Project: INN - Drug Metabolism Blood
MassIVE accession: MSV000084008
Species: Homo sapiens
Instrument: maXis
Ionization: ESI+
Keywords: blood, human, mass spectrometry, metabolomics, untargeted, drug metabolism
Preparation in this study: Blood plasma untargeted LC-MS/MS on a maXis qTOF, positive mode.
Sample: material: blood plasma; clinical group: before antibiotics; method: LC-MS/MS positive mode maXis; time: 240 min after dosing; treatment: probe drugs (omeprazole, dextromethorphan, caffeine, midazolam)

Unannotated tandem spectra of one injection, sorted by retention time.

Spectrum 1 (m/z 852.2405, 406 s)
pk 80.9463 171
pk 132.9856 171
pk 167.0493 154
pk 208.0342 159
pk 223.0712 159
pk 332.8285 197
pk 341.0244 159
pk 342.7667 167
pk 355.0717 433
pk 357.0771 197
pk 359.0289 446
pk 369.0746 159
pk 371.0972 999
pk 372.0980 171
pk 388.8655 163
pk 397.2657 189
pk 417.0494 163
pk 429.0842 159
pk 445.1154 472
pk 446.1315 201
pk 619.5011 296
pk 756.3471 176

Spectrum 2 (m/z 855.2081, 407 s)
pk 98.0711 44
pk 206.8870 60
pk 218.9210 47
pk 282.0553 80
pk 285.0072 79
pk 297.0886 102
pk 299.0623 80
pk 300.0649 59
pk 342.7872 54
pk 355.0648 182
pk 356.0730 154
pk 357.0853 95
pk 359.0297 89
pk 362.9384 46
pk 371.1010 127
pk 372.1028 128
pk 373.0901 168
pk 429.0872 66
pk 430.0889 67
pk 447.1177 117
pk 448.1349 48
pk 855.2088 999

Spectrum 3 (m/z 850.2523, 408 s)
pk 266.9985 122
pk 281.0530 192
pk 285.0082 142
pk 299.0640 253
pk 302.0743 110
pk 342.8993 117
pk 355.0718 749
pk 356.0771 483
pk 357.0728 241
pk 371.1035 999
pk 372.1046 345
pk 373.1001 165
pk 401.7269 101
pk 429.0916 230
pk 430.0926 104
pk 431.0850 99
pk 445.1241 800
pk 519.1429 142
pk 577.1552 104
pk 595.1282 90
pk 681.0347 90
pk 846.5952 142

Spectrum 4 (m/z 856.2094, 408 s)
pk 297.0770 68
pk 298.0892 49
pk 305.0169 48
pk 328.8080 49
pk 342.0190 57
pk 344.9753 52
pk 348.7871 48
pk 353.2712 57
pk 355.0602 63
pk 356.0703 81
pk 357.0666 94
pk 358.9533 63
pk 361.0385 108
pk 371.0981 63
pk 372.1022 211
pk 373.1153 58
pk 374.1042 55
pk 446.7092 57
pk 519.2559 57
pk 740.2365 49
pk 852.2495 63
pk 856.2066 999

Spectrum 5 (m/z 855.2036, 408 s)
pk 213.0249 61
pk 216.9235 98
pk 306.9644 73
pk 355.0688 61
pk 356.0713 239
pk 357.0672 118
pk 371.0987 73
pk 372.1037 148
pk 373.0941 95
pk 374.1103 81
pk 390.1151 58
pk 445.1232 161
pk 447.1309 116
pk 486.9559 60
pk 518.7515 63
pk 522.9401 65
pk 577.1371 57
pk 580.1273 58
pk 629.2188 60
pk 690.7073 66
pk 853.3215 101
pk 855.2009 999

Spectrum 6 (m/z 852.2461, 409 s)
pk 154.8844 355
pk 190.9019 336
pk 223.0707 579
pk 227.0475 495
pk 266.9954 355
pk 281.0508 495
pk 284.9134 308
pk 295.9377 327
pk 297.0974 486
pk 355.0640 486
pk 356.0785 840
pk 359.0258 345
pk 371.1105 999
pk 372.0984 765
pk 401.7178 318
pk 429.0837 710
pk 445.1142 448
pk 447.1163 719
pk 503.1130 364
pk 543.2397 318
pk 602.6854 355
pk 605.5159 336

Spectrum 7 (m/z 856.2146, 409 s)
pk 223.0575 633
pk 232.9897 550
pk 253.8716 633
pk 275.1357 699
pk 285.0155 616
pk 297.0872 749
pk 315.1922 550
pk 331.0992 716
pk 344.7860 716
pk 355.0670 550
pk 356.0689 999
pk 357.0702 833
pk 425.0733 583
pk 429.9544 649
pk 447.1498 550
pk 503.1023 666
pk 535.9201 616
pk 536.9926 566
pk 560.7634 550
pk 640.0388 649
pk 729.8136 583
pk 729.8881 566

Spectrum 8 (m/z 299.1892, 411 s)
pk 80.9465 943
pk 184.8921 999
pk 237.9791 638
pk 239.0365 527
pk 268.2650 777
pk 282.2426 721

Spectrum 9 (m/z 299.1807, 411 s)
pk 96.9202 562
pk 184.8959 686
pk 237.9104 541
pk 240.2309 624
pk 254.1904 583
pk 255.1323 416
pk 284.1886 500
pk 297.2346 416
pk 297.2612 666
pk 297.3052 624
pk 297.3696 999

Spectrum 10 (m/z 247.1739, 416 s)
pk 80.9483 136
pk 124.0869 999
pk 125.0914 181
pk 127.0929 32
pk 135.9725 25
pk 148.0857 39
pk 165.1153 98
pk 172.9765 33
pk 186.1853 31
pk 189.1162 87
pk 202.8653 25
pk 206.1425 32
pk 237.8954 28
pk 242.8665 39

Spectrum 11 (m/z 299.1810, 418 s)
pk 107.9669 70
pk 158.9635 131
pk 184.8896 65
pk 211.1328 50
pk 213.0657 94
pk 253.1749 48
pk 299.1846 999

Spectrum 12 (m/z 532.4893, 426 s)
pk 177.1599 194
pk 185.1366 194
pk 187.9987 153
pk 190.9038 168
pk 196.8636 178
pk 198.8598 255
pk 200.9521 316
pk 206.8966 331
pk 208.8932 296
pk 217.7940 153
pk 232.8026 173
pk 242.9851 214
pk 292.8924 168
pk 311.1482 204
pk 328.1617 204
pk 414.0134 148
pk 475.9994 224
pk 484.8211 194
pk 487.9747 148
pk 529.4191 209
pk 530.2337 158
pk 532.4953 999

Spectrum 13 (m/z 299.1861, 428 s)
pk 90.9720 111
pk 133.0801 96
pk 159.1204 126
pk 198.2230 93
pk 208.9560 72
pk 253.1820 75
pk 253.8853 102
pk 254.1835 99
pk 254.9919 63
pk 262.2152 99
pk 299.1861 999

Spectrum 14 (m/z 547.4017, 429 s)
pk 90.9784 311
pk 113.1398 289
pk 158.9663 192
pk 190.8991 222
pk 193.0120 289
pk 207.2090 170
pk 212.8345 200
pk 259.9830 170
pk 265.8824 192
pk 276.9709 229
pk 287.1553 237
pk 298.3495 259
pk 305.1427 999
pk 306.1461 170
pk 323.1575 451
pk 335.9866 178
pk 342.9439 200
pk 373.8373 259
pk 411.8842 192
pk 465.9647 215
pk 506.9853 237
pk 545.3889 407

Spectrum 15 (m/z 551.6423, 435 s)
pk 161.0191 460
pk 190.9769 475
pk 200.0322 412
pk 200.9498 412
pk 206.8936 412
pk 216.9265 967
pk 218.9283 825
pk 242.9999 444
pk 278.9627 460
pk 284.8192 491
pk 298.3441 428
pk 313.9364 587
pk 315.1346 475
pk 334.9539 999
pk 379.8917 523
pk 419.1838 618
pk 437.7222 523
pk 438.7717 571
pk 466.9225 539
pk 513.2899 460
pk 549.7402 507
pk 550.0410 444

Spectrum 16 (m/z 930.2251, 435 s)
pk 91.9881 139
pk 218.9259 287
pk 224.0675 152
pk 258.8106 202
pk 299.9244 236
pk 300.0884 169
pk 356.0685 249
pk 357.0630 198
pk 406.8442 135
pk 410.9821 152
pk 427.1185 135
pk 431.1133 139
pk 448.1299 173
pk 497.9138 139
pk 580.8103 160
pk 651.6984 139
pk 692.7863 194
pk 721.9470 169
pk 733.4016 139
pk 767.6929 164
pk 877.2465 156
pk 930.2338 999

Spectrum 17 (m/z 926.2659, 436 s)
pk 190.2140 415
pk 216.9206 999
pk 280.8947 445
pk 281.0462 445
pk 282.0486 386
pk 296.9114 376
pk 297.0844 583
pk 299.0590 524
pk 355.0724 781
pk 356.0702 811
pk 357.0542 742
pk 371.0974 890
pk 372.1084 653
pk 373.1025 425
pk 430.0784 425
pk 445.1198 396
pk 509.2715 455
pk 588.7865 386
pk 604.9469 445
pk 702.5427 386
pk 887.9293 346
pk 924.1534 356

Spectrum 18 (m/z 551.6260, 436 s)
pk 80.9461 79
pk 90.9782 77
pk 184.8897 83
pk 190.9114 114
pk 208.0650 75
pk 245.1167 70
pk 245.9506 72
pk 269.1174 68
pk 276.9619 75
pk 278.0047 83
pk 284.7911 77
pk 296.2488 79
pk 298.3445 130
pk 299.3492 92
pk 315.1874 94
pk 317.2154 66
pk 350.0087 64
pk 381.0007 61
pk 393.8305 79
pk 417.8914 75
pk 487.0450 68
pk 551.6341 999

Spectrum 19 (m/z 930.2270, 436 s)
pk 147.0652 128
pk 218.9191 150
pk 223.0679 240
pk 225.0599 161
pk 270.3148 139
pk 297.0866 124
pk 300.0551 139
pk 312.9505 158
pk 315.1155 173
pk 341.0197 169
pk 357.0641 150
pk 382.7897 161
pk 421.0793 120
pk 529.8110 120
pk 531.8257 150
pk 580.1301 131
pk 596.7815 139
pk 598.7492 139
pk 645.4976 124
pk 651.9888 143
pk 694.8037 169
pk 930.2235 999

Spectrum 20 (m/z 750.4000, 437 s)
pk 128.0471 52
pk 167.9263 73
pk 226.9494 52
pk 248.8562 85
pk 320.1264 64
pk 342.7788 80
pk 399.1666 54
pk 414.6990 52
pk 424.7861 64
pk 525.0094 55
pk 526.7219 65
pk 540.4476 57
pk 546.9171 59
pk 549.4406 62
pk 628.2585 57
pk 651.5281 60
pk 662.7576 72
pk 708.3719 59
pk 709.3818 999
pk 710.3830 278
pk 711.3886 292
pk 712.4052 114

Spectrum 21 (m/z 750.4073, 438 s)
pk 167.1780 112
pk 175.0021 105
pk 194.0030 70
pk 216.9208 241
pk 281.9016 72
pk 284.8330 97
pk 298.9764 119
pk 352.8860 70
pk 393.9962 72
pk 414.9106 105
pk 459.8486 70
pk 471.1638 108
pk 532.9050 72
pk 580.1199 86
pk 597.7942 77
pk 658.4908 90
pk 677.3418 72
pk 693.3537 79
pk 709.3828 924
pk 710.3801 999
pk 711.3760 683
pk 747.4883 92

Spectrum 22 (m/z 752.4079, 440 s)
pk 90.9756 34
pk 187.9957 36
pk 191.1468 39
pk 218.9213 41
pk 276.9616 35
pk 387.2030 55
pk 388.1967 36
pk 415.1112 35
pk 489.1730 47
pk 514.1084 36
pk 612.9863 36
pk 625.4521 42
pk 666.9456 39
pk 693.3463 119
pk 694.3474 40
pk 695.3559 87
pk 696.3591 34
pk 709.3830 999
pk 710.3875 481
pk 711.3813 494
pk 712.3789 289
pk 713.3928 90

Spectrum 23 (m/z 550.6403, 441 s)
pk 80.9449 254
pk 90.9799 262
pk 153.0522 288
pk 158.9659 313
pk 195.9194 296
pk 199.1054 279
pk 213.9459 212
pk 216.9208 711
pk 233.9926 339
pk 243.9472 279
pk 251.1422 288
pk 287.0002 381
pk 298.3510 999
pk 299.3539 398
pk 305.1438 313
pk 315.0779 237
pk 320.8658 423
pk 323.9676 212
pk 377.8885 313
pk 531.0088 220
pk 547.5624 237
pk 549.0536 254

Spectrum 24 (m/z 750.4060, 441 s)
pk 80.9474 34
pk 158.9621 36
pk 206.8786 60
pk 219.0951 63
pk 271.0950 57
pk 300.0290 33
pk 387.2102 39
pk 409.2353 38
pk 431.1253 37
pk 489.1621 53
pk 508.8264 38
pk 542.7682 37
pk 639.2474 33
pk 653.3156 42
pk 693.3523 228
pk 694.3583 93
pk 696.3492 33
pk 708.4579 35
pk 709.3795 999
pk 710.3811 512
pk 711.3836 535
pk 712.3783 196

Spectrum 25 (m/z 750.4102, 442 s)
pk 216.9309 31
pk 218.9183 48
pk 333.0661 36
pk 338.9717 26
pk 384.0119 24
pk 387.2094 62
pk 452.8129 23
pk 471.1484 38
pk 487.1796 33
pk 631.4131 31
pk 693.3488 56
pk 694.3450 35
pk 695.3488 37
pk 696.3500 25
pk 709.3784 999
pk 710.3784 416
pk 711.1017 27
pk 711.3823 447
pk 712.3889 210
pk 713.3849 35
pk 747.5268 29
pk 747.5887 22

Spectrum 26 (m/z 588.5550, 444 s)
pk 80.9360 165
pk 82.9429 204
pk 107.9683 187
pk 184.8904 148
pk 190.8992 199
pk 216.9232 221
pk 218.9352 221
pk 266.1234 227
pk 284.8112 278
pk 290.9419 193
pk 294.9393 199
pk 300.1380 227
pk 306.8200 176
pk 324.9889 153
pk 404.7412 221
pk 421.8590 136
pk 422.8337 136
pk 452.7709 142
pk 585.2816 199
pk 585.4540 346
pk 586.4554 148
pk 588.5513 999

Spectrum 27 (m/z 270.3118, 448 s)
pk 88.0757 59
pk 135.0048 82
pk 158.1543 85
pk 172.0871 72
pk 186.2249 258
pk 200.8561 46
pk 213.1168 85
pk 270.3148 999

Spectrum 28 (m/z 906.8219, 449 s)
pk 158.9651 227
pk 202.9581 150
pk 226.9537 999
pk 227.9610 112
pk 246.9904 90
pk 286.9963 101
pk 302.9537 79
pk 388.8536 107
pk 404.8808 123
pk 417.8485 79
pk 431.9568 88
pk 506.7439 90
pk 568.8350 129
pk 573.8693 85
pk 634.8600 145
pk 634.9177 101
pk 677.8416 88
pk 702.8485 82
pk 703.8672 110
pk 770.7653 123
pk 795.8746 82
pk 903.6956 88

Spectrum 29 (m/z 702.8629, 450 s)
pk 147.1026 63
pk 158.9624 124
pk 200.9494 47
pk 226.9528 999
pk 294.9339 48
pk 308.8846 36
pk 359.8828 37
pk 362.9263 112
pk 364.9344 48
pk 372.9612 50
pk 430.9082 417
pk 497.8615 43
pk 498.8887 76
pk 505.2001 50
pk 541.8817 37
pk 566.1590 36
pk 566.8821 76
pk 567.8288 52
pk 634.8886 50
pk 635.8929 39
pk 639.1801 51
pk 678.7081 51

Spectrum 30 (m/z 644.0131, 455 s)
pk 146.9348 89
pk 153.0306 144
pk 162.9181 76
pk 206.9273 93
pk 269.7898 79
pk 354.9306 89
pk 355.9017 130
pk 366.7873 117
pk 386.7738 137
pk 392.7545 79
pk 417.2111 58
pk 429.7819 103
pk 474.7012 72
pk 484.8731 76
pk 509.8828 113
pk 528.6941 62
pk 537.6771 134
pk 559.1177 106
pk 595.7699 100
pk 613.8903 55
pk 644.0074 999

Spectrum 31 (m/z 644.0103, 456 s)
pk 83.0515 78
pk 158.9709 69
pk 204.8921 76
pk 206.0163 62
pk 326.8665 76
pk 330.7701 60
pk 344.7170 57
pk 350.8062 69
pk 396.7653 53
pk 404.7944 50
pk 455.7468 62
pk 492.9663 64
pk 493.7111 60
pk 531.1727 85
pk 535.7799 53
pk 553.6738 66
pk 562.9211 53
pk 620.8035 62
pk 644.0143 999

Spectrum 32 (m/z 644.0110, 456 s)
pk 129.0936 80
pk 159.9913 60
pk 258.8943 62
pk 266.9118 48
pk 300.9203 48
pk 302.8148 60
pk 384.8153 56
pk 499.7535 36
pk 527.6729 84
pk 542.2588 60
pk 554.6814 42
pk 566.7516 54
pk 641.2856 44
pk 644.0099 999
